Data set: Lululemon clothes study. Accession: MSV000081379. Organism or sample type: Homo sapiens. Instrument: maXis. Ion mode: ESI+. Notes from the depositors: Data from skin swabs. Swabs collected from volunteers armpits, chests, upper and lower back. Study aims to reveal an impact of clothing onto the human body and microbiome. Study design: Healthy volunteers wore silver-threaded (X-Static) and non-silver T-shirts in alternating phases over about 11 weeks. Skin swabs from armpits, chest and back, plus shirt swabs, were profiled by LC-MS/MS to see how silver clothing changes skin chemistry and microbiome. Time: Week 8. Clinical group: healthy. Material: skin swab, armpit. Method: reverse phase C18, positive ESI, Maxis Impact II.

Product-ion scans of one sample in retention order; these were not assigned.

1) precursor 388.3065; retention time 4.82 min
[85.0297,14]; [85.0561,16]; [111.0818,10]; [121.0364,10]; [145.0551,12]; [187.0245,13]; [205.0432,8]; [242.1141,11]; [244.0111,7]; [256.9290,8]; [259.2453,8]; [266.9980,9]; [271.1959,12]; [293.0648,9]; [307.1779,12]; [311.2267,12]; [316.8513,9]; [317.1314,10]; [328.1702,19]; [333.2439,10]; [334.8564,8]; [351.1276,9]; [354.2655,8]; [360.8895,8]; [370.1719,8]; [386.1350,11]; [386.2837,26]; [388.3069,100]

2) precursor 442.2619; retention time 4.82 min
[112.0684,19]; [119.0747,16]; [127.1140,25]; [135.1147,21]; [142.9355,18]; [161.0971,18]; [161.1388,28]; [163.1052,18]; [167.0712,19]; [169.1084,16]; [171.1146,34]; [187.1089,16]; [189.1264,18]; [203.1286,16]; [204.1773,17]; [221.1368,17]; [229.1688,16]; [243.1408,16]; [280.1729,18]; [282.1498,18]; [292.2131,16]; [316.2844,17]; [321.0231,18]; [326.7035,23]; [359.1966,23]; [440.2710,18]; [440.3391,46]; [442.2614,100]

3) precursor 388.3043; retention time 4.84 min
[85.0396,12]; [93.0678,4]; [95.0882,8]; [135.1170,7]; [144.1021,6]; [145.0504,7]; [179.1405,8]; [184.1055,6]; [195.1339,7]; [197.0721,8]; [200.1002,6]; [204.1232,4]; [209.1990,8]; [210.1968,4]; [211.0668,5]; [263.0881,7]; [279.0940,7]; [285.2896,7]; [299.2439,6]; [302.0928,5]; [311.2214,7]; [323.1032,8]; [353.2505,5]; [371.2302,8]; [372.1286,5]; [386.2962,16]; [386.4042,5]; [388.3073,100]

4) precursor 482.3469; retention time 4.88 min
[136.1212,11]; [144.0950,10]; [144.1117,14]; [145.0506,13]; [147.1202,13]; [149.1297,10]; [161.0997,13]; [161.1351,15]; [174.0989,9]; [185.1221,13]; [189.1365,10]; [223.0868,9]; [243.2091,9]; [250.9314,10]; [257.2293,9]; [266.1625,14]; [274.0831,10]; [287.1494,13]; [294.2491,10]; [295.2133,10]; [333.3386,10]; [340.1651,13]; [359.0684,9]; [428.9890,9]; [438.9663,9]; [445.2935,9]; [480.3063,15]; [482.3472,100]

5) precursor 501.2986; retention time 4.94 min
[96.0850,19]; [99.0819,25]; [107.0843,21]; [116.0174,19]; [127.1094,28]; [148.1123,29]; [162.0209,22]; [163.0186,24]; [163.1534,25]; [227.0962,34]; [230.0256,24]; [242.1201,35]; [251.1426,23]; [279.2282,29]; [293.0271,28]; [323.1960,24]; [352.2889,21]; [363.2348,26]; [370.9614,20]; [395.6858,25]; [408.2444,26]; [435.9336,26]; [481.3808,24]; [483.2820,25]; [485.2854,22]; [499.2742,23]; [499.5056,21]; [501.2984,100]

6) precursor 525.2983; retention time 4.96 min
[81.0635,9]; [83.0860,9]; [119.0856,9]; [121.0868,9]; [145.1055,17]; [149.0445,9]; [152.0745,9]; [159.1341,11]; [162.0230,10]; [185.1352,9]; [187.1541,12]; [188.1510,10]; [190.1723,9]; [197.1895,10]; [201.1806,10]; [212.1067,10]; [215.1469,14]; [219.1777,9]; [231.1689,15]; [281.2273,10]; [291.9069,10]; [379.2347,9]; [396.2052,9]; [398.3606,9]; [432.2587,9]; [507.5631,9]; [508.2729,12]; [525.3005,100]

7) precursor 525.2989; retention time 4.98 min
[93.0697,11]; [116.0175,20]; [119.0856,14]; [159.0496,13]; [160.0499,11]; [162.0133,10]; [165.1002,10]; [173.1411,14]; [184.0650,10]; [187.0627,11]; [193.1306,13]; [193.1610,10]; [197.1307,12]; [216.1340,11]; [219.1807,11]; [225.1738,11]; [235.0823,12]; [299.2164,10]; [330.2516,10]; [348.2193,11]; [351.2434,12]; [367.1818,11]; [405.2506,12]; [415.2255,12]; [507.2903,13]; [507.4914,13]; [508.2760,13]; [525.3000,100]

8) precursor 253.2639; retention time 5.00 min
[171.1056,5]; [188.0361,6]; [193.9088,3]; [216.9514,4]; [233.0863,5]; [234.9507,5]; [240.7925,7]; [253.2632,100]

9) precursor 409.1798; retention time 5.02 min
[101.0592,12]; [104.0251,20]; [105.0048,13]; [105.0293,16]; [106.0235,15]; [117.0902,15]; [118.0416,100]; [119.0312,15]; [120.0402,36]; [165.1282,11]; [223.1311,17]; [249.8848,15]; [254.9185,17]; [287.9832,11]; [291.1041,13]; [293.2043,12]; [299.1368,14]; [306.1612,19]; [316.8546,16]; [330.8884,17]; [338.1182,11]; [348.2783,16]; [351.2019,14]; [356.0816,14]; [358.3211,16]; [370.9382,16]; [401.9814,18]; [409.1796,62]

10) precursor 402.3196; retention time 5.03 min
[85.0652,11]; [110.1078,8]; [145.0430,8]; [145.0814,11]; [174.1223,9]; [179.1783,8]; [211.0810,8]; [223.2085,7]; [225.2183,7]; [233.1258,10]; [246.0433,7]; [266.0776,7]; [270.0882,9]; [280.0360,13]; [283.1975,7]; [337.1997,8]; [337.2326,8]; [341.2343,8]; [365.2567,8]; [367.2462,6]; [377.0695,7]; [383.2861,13]; [394.7355,6]; [400.1866,8]; [400.2384,7]; [400.2743,6]; [400.3095,22]; [402.3190,100]

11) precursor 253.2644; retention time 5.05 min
[126.0632,5]; [149.0908,11]; [174.0726,8]; [196.2120,11]; [204.1233,21]; [229.9655,8]; [234.9480,10]; [253.2629,100]

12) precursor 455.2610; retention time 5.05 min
[95.0533,18]; [151.1085,21]; [163.0239,20]; [209.0781,17]; [211.1276,20]; [214.1302,17]; [239.1270,20]; [243.9428,11]; [261.0571,15]; [282.8930,21]; [284.1740,27]; [286.2289,15]; [295.2065,16]; [296.1481,14]; [305.2509,12]; [335.1919,19]; [349.0374,13]; [370.0954,16]; [377.2325,12]; [410.2290,13]; [414.3292,13]; [435.3064,17]; [437.2407,13]; [439.3086,15]; [440.2816,15]; [446.9677,12]; [447.2035,21]; [455.2628,100]

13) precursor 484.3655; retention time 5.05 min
[83.0461,10]; [85.0213,10]; [97.1009,13]; [144.0998,13]; [145.0504,8]; [145.0984,10]; [149.1321,8]; [165.0619,13]; [175.1463,11]; [205.1974,9]; [211.2115,10]; [256.8877,8]; [281.2526,12]; [282.2503,13]; [287.2405,9]; [295.1722,9]; [305.2440,8]; [306.2538,13]; [364.7132,14]; [369.1880,10]; [411.2502,10]; [424.0249,10]; [464.2334,10]; [466.1147,10]; [469.2759,10]; [481.3326,9]; [482.2505,9]; [484.3629,100]

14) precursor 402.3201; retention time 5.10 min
[130.0495,14]; [167.0738,25]; [179.1085,16]; [186.0996,25]; [186.9645,17]; [187.1361,18]; [201.0788,12]; [219.0568,20]; [229.1356,16]; [232.8615,22]; [261.0987,14]; [273.0519,20]; [284.0731,17]; [286.9771,16]; [317.9689,15]; [322.7917,10]; [325.2365,14]; [326.2465,14]; [333.1603,16]; [360.9802,29]; [365.2608,14]; [367.2579,14]; [368.8817,12]; [380.2552,10]; [382.4097,22]; [383.2708,14]; [400.2978,16]; [402.3186,100]

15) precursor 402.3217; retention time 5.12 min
[85.0267,9]; [109.0989,12]; [130.0541,13]; [144.1045,27]; [163.2070,10]; [184.1785,11]; [189.1603,7]; [191.1237,9]; [218.1588,11]; [223.2117,6]; [227.1233,7]; [259.1523,11]; [271.1827,6]; [284.1873,8]; [287.0379,12]; [289.0963,6]; [316.1923,7]; [325.2617,13]; [338.2650,8]; [339.0493,7]; [354.1418,14]; [358.1631,6]; [382.2579,13]; [383.2592,9]; [383.2904,7]; [400.2859,7]; [400.3224,8]; [402.3226,100]

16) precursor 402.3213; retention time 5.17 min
[85.0294,16]; [129.0727,5]; [130.0520,7]; [145.0529,7]; [146.1029,4]; [175.0989,10]; [205.1937,10]; [219.0600,9]; [223.2060,4]; [228.1091,7]; [229.9445,7]; [233.1931,4]; [237.9737,5]; [241.1114,4]; [281.0472,5]; [283.2584,6]; [295.2134,5]; [325.0861,7]; [325.2189,4]; [325.2620,4]; [359.1366,7]; [367.1172,5]; [383.1855,4]; [383.2245,10]; [399.3990,4]; [400.2950,4]; [400.3229,6]; [402.3218,100]

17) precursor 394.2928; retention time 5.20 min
[93.0726,11]; [95.0184,17]; [104.8520,12]; [126.0516,49]; [131.0053,9]; [165.9716,9]; [256.1734,16]; [262.1202,8]; [268.2653,34]; [269.2675,10]; [279.1010,9]; [290.2085,12]; [290.2480,21]; [308.2648,11]; [330.0855,9]; [333.2007,26]; [334.2049,9]; [335.2612,10]; [335.3018,100]; [336.2175,11]; [336.3190,14]; [337.3178,11]; [349.3094,24]; [349.3466,11]; [351.4267,11]; [356.9436,9]; [375.1123,22]; [385.7120,15]

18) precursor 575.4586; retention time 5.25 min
[92.0583,26]; [113.0617,24]; [213.0015,18]; [268.2616,100]; [269.2725,26]; [270.2627,20]; [284.1914,17]; [290.1817,29]; [291.1885,29]; [298.2052,23]; [314.1355,19]; [320.2210,18]; [330.1184,19]; [344.2366,18]; [358.2545,26]; [390.3061,22]; [390.8019,29]; [409.2715,64]; [420.1593,26]; [438.2499,22]; [447.8110,21]; [477.2832,24]; [481.1238,18]; [482.1422,25]; [510.5838,36]; [543.2421,27]; [563.1292,18]; [575.4622,21]

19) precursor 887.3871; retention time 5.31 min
[207.0931,18]; [239.0347,18]; [253.1858,17]; [267.1349,16]; [413.0939,12]; [437.1949,14]; [456.4698,19]; [481.2584,16]; [492.1849,14]; [498.2252,19]; [501.2124,13]; [540.3208,17]; [589.2363,19]; [652.2899,16]; [661.0470,21]; [673.1498,12]; [729.3124,14]; [737.2505,13]; [738.8574,18]; [749.1945,21]; [752.1082,19]; [773.1490,17]; [812.1127,14]; [813.6458,13]; [815.4531,31]; [869.4920,13]; [877.5202,23]; [887.3853,100]

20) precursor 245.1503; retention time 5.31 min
[187.0328,33]; [226.2180,93]; [228.2143,85]; [229.1810,81]; [245.1476,100]

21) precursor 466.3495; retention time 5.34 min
[99.0813,9]; [111.0884,12]; [115.1122,13]; [117.0863,15]; [144.1072,14]; [157.1061,11]; [157.1309,14]; [173.1415,12]; [179.0690,12]; [181.0679,15]; [191.1462,12]; [203.1660,9]; [205.0010,13]; [215.1599,10]; [221.0752,13]; [257.1596,11]; [265.0692,12]; [271.1670,11]; [313.3242,9]; [355.0202,13]; [364.2235,17]; [369.2462,12]; [387.3726,12]; [430.3026,9]; [431.8448,13]; [441.2400,22]; [452.2215,11]; [466.3522,100]

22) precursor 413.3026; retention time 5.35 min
[90.9799,54]; [99.0793,59]; [101.0715,56]; [109.0679,59]; [111.1177,63]; [124.1211,76]; [144.1024,61]; [147.0803,85]; [153.1252,56]; [162.1024,66]; [167.1024,100]; [185.1314,61]; [186.1272,61]; [191.1764,66]; [223.0663,66]; [231.2026,59]; [249.1149,80]; [253.1481,71]; [254.2424,68]; [263.8190,66]; [282.0031,56]; [308.9191,56]; [351.2066,80]; [353.1014,61]; [353.2698,71]; [370.3335,66]; [395.0215,78]; [396.2296,56]

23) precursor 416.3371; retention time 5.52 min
[85.0268,17]; [95.0804,15]; [113.0626,10]; [115.9639,10]; [131.0736,10]; [133.0486,9]; [134.0727,11]; [144.1021,14]; [145.0518,14]; [153.1669,12]; [158.0657,12]; [163.1460,17]; [177.1682,15]; [194.0865,11]; [201.0958,11]; [256.0966,11]; [263.1268,16]; [281.1205,13]; [283.0102,16]; [325.1720,13]; [325.9265,12]; [386.7018,14]; [396.4233,10]; [401.2755,13]; [409.1366,12]; [414.1508,11]; [414.3199,14]; [416.3338,100]

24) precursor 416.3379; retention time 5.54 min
[85.0307,41]; [95.0902,14]; [114.8558,18]; [125.0991,13]; [133.0620,11]; [142.9427,12]; [145.0512,15]; [173.1124,23]; [209.1214,13]; [210.0757,18]; [230.0804,13]; [244.1669,14]; [263.1253,19]; [269.1764,13]; [308.6668,16]; [330.1143,13]; [333.2006,10]; [340.1286,15]; [352.9065,13]; [355.1397,11]; [356.2665,12]; [360.2280,13]; [373.1438,12]; [387.4660,12]; [392.1489,15]; [414.3243,10]; [414.3983,12]; [416.3352,100]

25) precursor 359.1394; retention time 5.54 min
[136.9218,31]; [151.0719,14]; [154.9293,20]; [172.9436,42]; [190.9547,22]; [201.1666,21]; [207.1104,26]; [208.9659,19]; [209.1531,22]; [225.1112,13]; [241.1423,20]; [256.2147,27]; [261.1714,22]; [281.2342,15]; [292.1555,17]; [300.2440,26]; [305.1154,19]; [307.1677,17]; [311.2122,14]; [312.2600,20]; [323.2251,25]; [324.1172,18]; [324.2427,11]; [341.1308,100]; [341.7207,20]; [342.1369,19]; [357.2766,19]; [359.1393,45]

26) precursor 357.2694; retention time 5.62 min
[85.1021,23]; [111.1197,18]; [118.0925,24]; [129.0569,15]; [130.0508,100]; [147.0770,25]; [148.0786,18]; [154.9343,19]; [172.9369,19]; [190.9529,20]; [192.9481,23]; [211.2164,18]; [228.2324,20]; [243.1411,21]; [243.1784,25]; [258.2845,28]; [263.2337,15]; [266.8616,14]; [275.1525,19]; [291.1931,14]; [308.8384,15]; [312.9854,22]; [339.1671,20]; [341.1306,27]; [341.2608,16]; [342.2422,16]; [346.2009,19]; [354.1946,19]

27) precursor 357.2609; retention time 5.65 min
[135.0778,8]; [151.1159,14]; [154.9392,9]; [172.9404,10]; [202.1054,7]; [227.0485,6]; [235.0152,3]; [245.0701,9]; [303.0664,8]; [305.1083,9]; [305.3032,4]; [322.2841,6]; [323.1267,7]; [323.1821,4]; [323.2609,10]; [339.2513,7]; [341.1319,22]; [355.2748,11]; [357.2588,100]

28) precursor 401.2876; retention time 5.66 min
[113.9611,14]; [175.1542,23]; [214.0837,32]; [248.0878,22]; [255.1225,17]; [260.8513,18]; [269.2025,15]; [296.2579,21]; [296.2910,35]; [303.1947,28]; [309.2058,24]; [341.1283,14]; [355.8456,10]; [358.9591,10]; [359.1403,16]; [362.1241,10]; [364.1509,12]; [367.7393,30]; [375.1121,8]; [378.3396,4]; [382.2231,22]; [385.2543,10]; [393.2064,14]; [398.1303,21]; [399.1239,19]; [399.2556,17]; [399.3113,22]; [401.2853,100]

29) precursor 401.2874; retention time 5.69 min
[109.0989,8]; [113.9653,9]; [144.1046,7]; [145.0696,4]; [164.1497,6]; [175.0093,6]; [190.9532,8]; [229.9293,9]; [236.2379,6]; [247.2510,5]; [249.0611,7]; [249.1145,9]; [261.1440,6]; [296.3012,7]; [296.9678,8]; [297.3008,6]; [305.2753,6]; [306.0761,6]; [336.1552,4]; [343.1284,6]; [382.4015,6]; [383.1579,6]; [383.4076,6]; [399.1879,9]; [399.2781,9]; [399.3319,32]; [399.7014,6]; [401.2887,100]

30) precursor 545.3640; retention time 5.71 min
[119.0443,12]; [159.1140,13]; [184.0704,33]; [185.1121,15]; [247.0943,13]; [269.2119,19]; [271.1336,16]; [273.1672,15]; [297.0603,16]; [323.2786,16]; [331.0699,14]; [333.1531,11]; [359.2759,19]; [369.2644,17]; [371.2225,18]; [389.8567,12]; [405.2625,17]; [407.2334,12]; [439.2458,16]; [453.0551,13]; [471.2882,11]; [503.3334,17]; [511.2893,14]; [513.3718,14]; [514.9432,14]; [542.3267,13]; [542.4241,11]; [545.3646,100]

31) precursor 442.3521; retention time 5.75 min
[85.0286,22]; [97.0636,22]; [99.0791,20]; [103.0327,24]; [138.0986,23]; [150.9983,28]; [161.0971,14]; [172.0527,17]; [201.1410,17]; [203.1797,15]; [221.0746,13]; [227.0903,16]; [240.2337,15]; [253.1381,21]; [266.1851,18]; [273.0191,23]; [275.1919,15]; [279.2271,17]; [283.1895,21]; [317.1953,15]; [338.3200,15]; [383.1462,14]; [411.1530,30]; [415.2092,14]; [423.3279,17]; [424.3569,14]; [427.1470,14]; [442.3570,100]

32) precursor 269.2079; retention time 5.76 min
[90.0552,15]; [123.1157,20]; [159.0813,21]; [175.1436,10]; [182.2028,25]; [185.0823,20]; [210.1275,26]; [226.1280,28]; [256.1093,16]; [269.2068,100]

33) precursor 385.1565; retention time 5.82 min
[83.0878,15]; [85.0293,12]; [123.0361,12]; [129.0658,21]; [201.1636,12]; [211.9212,12]; [223.2117,12]; [225.1510,19]; [231.1326,14]; [241.1390,15]; [243.1610,23]; [244.1792,17]; [259.1596,14]; [269.1765,12]; [275.1556,15]; [287.1890,30]; [291.1215,12]; [305.1980,20]; [305.2543,12]; [323.2177,20]; [332.1143,13]; [342.1293,12]; [349.1353,24]; [367.1476,25]; [368.1523,19]; [369.1319,26]; [383.2905,18]; [385.1596,100]

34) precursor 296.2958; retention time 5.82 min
[133.1037,19]; [183.0990,10]; [183.1422,12]; [227.1054,13]; [236.9792,7]; [249.1585,9]; [275.1391,14]; [280.1597,18]; [280.2497,20]; [296.2954,100]

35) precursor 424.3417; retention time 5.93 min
[85.0249,22]; [85.0433,10]; [97.0636,13]; [139.1467,9]; [142.0915,15]; [146.0162,10]; [201.0507,13]; [218.0589,14]; [239.1286,10]; [239.1762,11]; [245.2228,12]; [255.0047,10]; [259.9995,11]; [283.1577,10]; [297.2046,9]; [303.1599,12]; [324.2748,12]; [346.1895,9]; [347.1870,10]; [355.1597,9]; [369.1344,10]; [377.2788,12]; [387.1508,11]; [405.1639,34]; [406.1566,11]; [407.1611,9]; [422.3206,9]; [424.3427,100]

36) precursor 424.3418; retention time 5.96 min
[85.0258,18]; [99.9870,20]; [111.0796,17]; [127.0645,12]; [153.1224,13]; [175.1461,13]; [184.0595,12]; [210.2025,13]; [235.1004,13]; [258.9823,15]; [270.1702,11]; [271.1269,16]; [283.1943,16]; [287.1559,15]; [301.2071,14]; [303.1423,12]; [324.2817,17]; [324.3427,14]; [345.1932,13]; [365.2645,12]; [370.3748,12]; [388.1636,17]; [402.1173,14]; [405.1530,18]; [406.1649,12]; [407.1889,15]; [422.2822,12]; [424.3439,100]

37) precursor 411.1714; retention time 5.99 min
[107.0658,16]; [175.1171,14]; [197.1195,15]; [225.1139,14]; [225.1461,16]; [241.1428,23]; [243.1657,36]; [252.1188,16]; [252.2643,13]; [259.1601,16]; [261.1744,36]; [269.1826,14]; [287.1909,17]; [305.2054,29]; [313.2084,14]; [326.0666,13]; [331.2168,26]; [332.2216,28]; [349.2333,36]; [350.2399,16]; [350.3704,14]; [351.2245,15]; [377.2244,14]; [393.1632,36]; [394.1758,13]; [395.1948,13]; [409.6601,16]; [411.1713,100]

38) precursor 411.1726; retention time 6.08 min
[107.0842,28]; [143.0377,23]; [145.0382,25]; [151.0985,24]; [223.1341,24]; [225.1509,29]; [233.2228,23]; [243.1592,65]; [244.1695,33]; [259.1607,43]; [261.1706,27]; [269.1802,32]; [269.2473,37]; [277.1707,24]; [279.1847,25]; [287.1816,28]; [315.2401,28]; [331.2208,69]; [333.2181,23]; [333.2930,31]; [347.2087,23]; [349.2259,44]; [350.2322,25]; [353.2725,24]; [393.1542,50]; [395.1533,28]; [402.1530,33]; [411.1709,100]

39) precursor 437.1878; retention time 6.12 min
[86.0304,26]; [125.0098,16]; [174.9669,19]; [207.0498,16]; [223.1375,18]; [225.1257,17]; [225.1536,38]; [226.1531,21]; [241.1545,25]; [243.1647,51]; [251.0447,16]; [259.1563,20]; [261.1744,41]; [287.1934,36]; [313.1998,17]; [325.2183,18]; [331.2102,69]; [341.2690,99]; [342.2703,40]; [349.2639,18]; [357.2317,26]; [363.0071,16]; [373.2239,35]; [375.2407,99]; [421.2257,60]; [422.2244,37]; [430.1772,21]; [437.1876,100]

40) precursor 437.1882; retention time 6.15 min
[99.0850,15]; [150.0259,15]; [225.1525,32]; [241.1482,13]; [243.1613,33]; [261.1737,38]; [262.1650,12]; [277.1710,29]; [279.1875,16]; [287.1857,44]; [297.2388,13]; [323.1640,15]; [323.2535,15]; [331.2135,29]; [341.0765,17]; [341.2648,66]; [341.4076,14]; [342.2653,22]; [349.2260,21]; [350.2251,15]; [357.2320,15]; [358.2297,15]; [375.2041,15]; [375.2425,35]; [376.2445,28]; [421.2217,44]; [422.2224,14]; [437.1866,100]

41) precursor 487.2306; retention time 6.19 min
[125.0948,2]; [133.0855,2]; [159.0841,3]; [167.1101,2]; [195.0591,2]; [211.0700,3]; [232.1453,2]; [249.1274,2]; [269.1635,3]; [273.0952,2]; [313.0490,2]; [319.2247,4]; [339.2443,2]; [364.2574,2]; [367.2818,12]; [383.2874,2]; [384.2859,2]; [407.2759,6]; [408.2813,4]; [408.3623,2]; [416.1925,2]; [452.9244,2]; [453.3271,2]; [483.9538,2]; [484.0239,2]; [485.2146,3]; [485.3611,3]; [487.2325,100]

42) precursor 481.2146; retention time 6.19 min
[85.1004,6]; [99.0812,6]; [177.0439,6]; [199.9596,6]; [225.1503,10]; [233.0747,6]; [241.1476,12]; [243.1598,11]; [259.1552,7]; [261.1710,8]; [269.1829,6]; [279.1826,9]; [287.1885,13]; [296.0697,7]; [331.1792,6]; [331.2157,20]; [341.2658,8]; [349.2268,7]; [375.2141,12]; [375.2450,14]; [399.3175,10]; [401.2565,13]; [419.2663,38]; [420.2686,8]; [446.7240,6]; [455.1990,6]; [458.7366,6]; [481.2157,100]

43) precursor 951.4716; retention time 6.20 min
[117.1185,4]; [269.1864,3]; [313.0244,3]; [317.1887,3]; [385.2973,3]; [401.2381,3]; [407.2683,3]; [412.3094,3]; [443.2075,4]; [465.2564,3]; [481.2038,5]; [485.2059,4]; [487.2315,100]; [487.3111,4]; [488.1273,3]; [488.2338,20]; [489.2307,11]; [519.3143,3]; [525.1943,3]; [531.2623,3]; [532.2645,7]; [549.2039,3]; [818.6019,5]; [947.4553,6]; [948.4673,5]; [949.4144,3]; [949.4823,4]; [951.4710,24]

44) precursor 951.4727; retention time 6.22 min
[161.0945,8]; [169.0746,8]; [333.2111,7]; [383.2630,8]; [385.2920,8]; [401.2522,16]; [407.2794,12]; [411.3091,7]; [443.2063,19]; [481.2133,18]; [483.2063,9]; [487.1825,19]; [487.2303,100]; [487.3013,12]; [488.2342,34]; [489.2315,9]; [531.2570,55]; [532.2520,25]; [533.2691,13]; [533.2996,8]; [947.4573,8]; [947.5070,13]; [947.8002,8]; [948.4490,14]; [949.4565,8]; [949.5014,9]; [949.5913,8]; [951.4709,45]

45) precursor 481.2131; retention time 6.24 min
[95.0473,8]; [225.1485,7]; [243.1624,26]; [244.1663,7]; [251.0824,9]; [261.1756,11]; [287.1821,7]; [305.2030,8]; [306.2044,7]; [313.2101,10]; [313.3088,7]; [331.1744,7]; [331.2166,9]; [332.2277,8]; [341.2688,7]; [355.2214,8]; [357.2254,12]; [361.7747,9]; [375.2392,20]; [401.0314,7]; [401.2564,32]; [402.2553,8]; [402.2787,11]; [419.1622,7]; [419.2685,33]; [420.2767,9]; [421.2686,14]; [481.2145,100]

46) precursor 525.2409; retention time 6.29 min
[93.0677,6]; [117.0902,6]; [189.0459,8]; [195.0752,6]; [207.0469,5]; [233.0659,20]; [241.1516,6]; [251.0798,17]; [269.1714,6]; [287.1896,13]; [305.2020,10]; [317.2020,6]; [331.2129,15]; [346.2001,6]; [357.2306,8]; [375.2410,11]; [376.2423,9]; [388.6932,6]; [401.2534,10]; [405.4104,6]; [419.2672,9]; [420.2681,7]; [445.2801,11]; [446.2754,6]; [447.2828,6]; [448.7918,6]; [463.2892,7]; [525.2384,100]

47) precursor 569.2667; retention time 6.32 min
[171.1161,6]; [177.1152,8]; [189.0408,14]; [215.0491,5]; [223.1343,7]; [225.1495,5]; [233.0693,21]; [234.0787,5]; [243.1584,7]; [251.0783,13]; [252.0904,5]; [262.1843,6]; [277.1008,10]; [287.1895,8]; [291.2369,5]; [331.1877,6]; [331.2147,9]; [357.2260,9]; [375.2453,10]; [419.2660,12]; [429.3220,5]; [445.2861,17]; [487.3873,5]; [489.3070,33]; [490.3148,10]; [560.9088,5]; [565.3558,7]; [569.2672,100]

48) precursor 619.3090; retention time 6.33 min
[177.1093,1]; [189.0399,1]; [195.0600,1]; [237.0633,1]; [239.0853,3]; [265.0973,2]; [269.9969,1]; [275.1886,1]; [283.1275,1]; [309.1250,1]; [319.2238,1]; [331.1765,1]; [455.3479,2]; [477.0124,1]; [499.3055,1]; [499.3595,11]; [499.4237,1]; [500.3668,3]; [515.3524,1]; [537.3666,1]; [539.3555,1]; [539.4136,2]; [540.3546,1]; [570.2675,1]; [616.2971,1]; [617.2991,1]; [617.3597,1]; [619.3114,100]

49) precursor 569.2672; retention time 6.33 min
[189.0424,6]; [204.0550,7]; [207.0537,11]; [225.0603,7]; [225.1547,7]; [233.0674,18]; [234.0709,7]; [235.0701,6]; [241.1483,7]; [251.0784,6]; [274.0929,6]; [277.1014,9]; [287.1890,12]; [331.2131,14]; [357.2272,7]; [375.2386,8]; [386.3063,7]; [429.3149,7]; [445.2813,16]; [446.2479,7]; [446.2934,13]; [447.2817,7]; [487.3591,8]; [488.4026,6]; [489.3096,40]; [516.4131,6]; [557.8192,6]; [569.2680,100]

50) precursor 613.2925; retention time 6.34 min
[226.1401,5]; [229.1568,4]; [233.0701,15]; [243.1692,4]; [251.0819,7]; [269.1766,9]; [277.0968,8]; [287.1855,7]; [303.1252,5]; [314.2160,4]; [315.1628,4]; [320.0427,4]; [322.1231,4]; [357.2291,9]; [375.2419,5]; [375.7409,5]; [401.2564,6]; [402.2654,4]; [445.2833,14]; [489.3145,8]; [491.2993,5]; [517.3705,9]; [518.3882,5]; [531.3888,6]; [531.4203,6]; [533.3354,24]; [535.3358,5]; [613.2957,100]

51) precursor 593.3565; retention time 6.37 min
[99.1168,4]; [133.0860,10]; [142.9403,4]; [177.1115,8]; [177.1577,4]; [178.1178,7]; [209.1559,6]; [213.2114,6]; [215.0872,4]; [221.1291,4]; [245.1106,4]; [247.2166,5]; [265.1887,7]; [293.1775,6]; [327.1997,9]; [328.2049,8]; [375.2586,4]; [495.3907,41]; [495.7390,4]; [496.3962,25]; [497.3888,4]; [512.4157,29]; [513.4233,19]; [514.4228,6]; [517.3709,100]; [517.4376,5]; [518.3750,5]; [591.2520,6]
